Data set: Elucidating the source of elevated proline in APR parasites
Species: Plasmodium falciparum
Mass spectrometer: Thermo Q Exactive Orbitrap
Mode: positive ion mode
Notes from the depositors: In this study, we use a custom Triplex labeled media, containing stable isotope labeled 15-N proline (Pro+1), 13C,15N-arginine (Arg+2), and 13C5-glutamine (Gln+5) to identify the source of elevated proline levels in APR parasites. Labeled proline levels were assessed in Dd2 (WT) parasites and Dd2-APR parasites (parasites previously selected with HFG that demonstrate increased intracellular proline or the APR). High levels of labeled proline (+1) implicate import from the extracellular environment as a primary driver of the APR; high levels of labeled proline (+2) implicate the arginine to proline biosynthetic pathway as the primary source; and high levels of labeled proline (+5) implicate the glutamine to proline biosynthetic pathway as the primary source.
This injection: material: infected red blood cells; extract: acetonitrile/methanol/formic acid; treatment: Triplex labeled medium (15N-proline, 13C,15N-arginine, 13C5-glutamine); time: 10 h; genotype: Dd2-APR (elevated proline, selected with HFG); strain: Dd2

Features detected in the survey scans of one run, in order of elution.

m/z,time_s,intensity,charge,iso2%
658.656,848,5.1e5,-,-
755.154,848,3.6e5,-,-
756.647,848,2.8e5,-,-
756.403,848,2.6e5,-,-
755.701,848,1.8e5,-,-
721.671,848,3.4e5,-,-
757.001,848,3.2e5,-,-
718.620,848,1.9e5,-,-
758.554,848,1.9e5,-,-
757.504,849,1.1e6,-,-
721.003,849,3.7e5,-,-
740.079,849,2.2e5,-,-
658.439,849,2.1e5,-,-
719.908,849,1.8e5,-,-
755.055,849,1.7e5,-,-
753.546,849,1.7e5,-,-
754.450,849,2.8e5,-,-
755.652,849,1.9e5,-,-
756.753,849,3.9e5,-,-
686.050,849,1.7e5,-,-
757.454,849,1.2e6,-,-
718.385,849,2.3e5,-,-
719.000,849,2.1e5,-,-
720.624,850,3.1e5,-,-
755.200,850,2.2e5,-,-
757.604,850,4.8e5,-,-
658.527,850,3.2e5,-,-
718.573,850,2.6e5,-,-
755.303,850,2.0e5,-,-
688.686,850,7.4e5,-,-
721.624,850,5.2e5,-,-
722.383,850,2.6e5,-,-
718.526,850,2.4e5,1,-
720.908,850,1.8e5,-,-
718.051,850,1.7e5,-,-
754.349,851,2.1e5,-,-
718.003,851,2.0e5,-,-
719.097,851,1.9e5,-,-
756.103,851,1.7e5,-,-
722.479,851,1.7e5,-,-
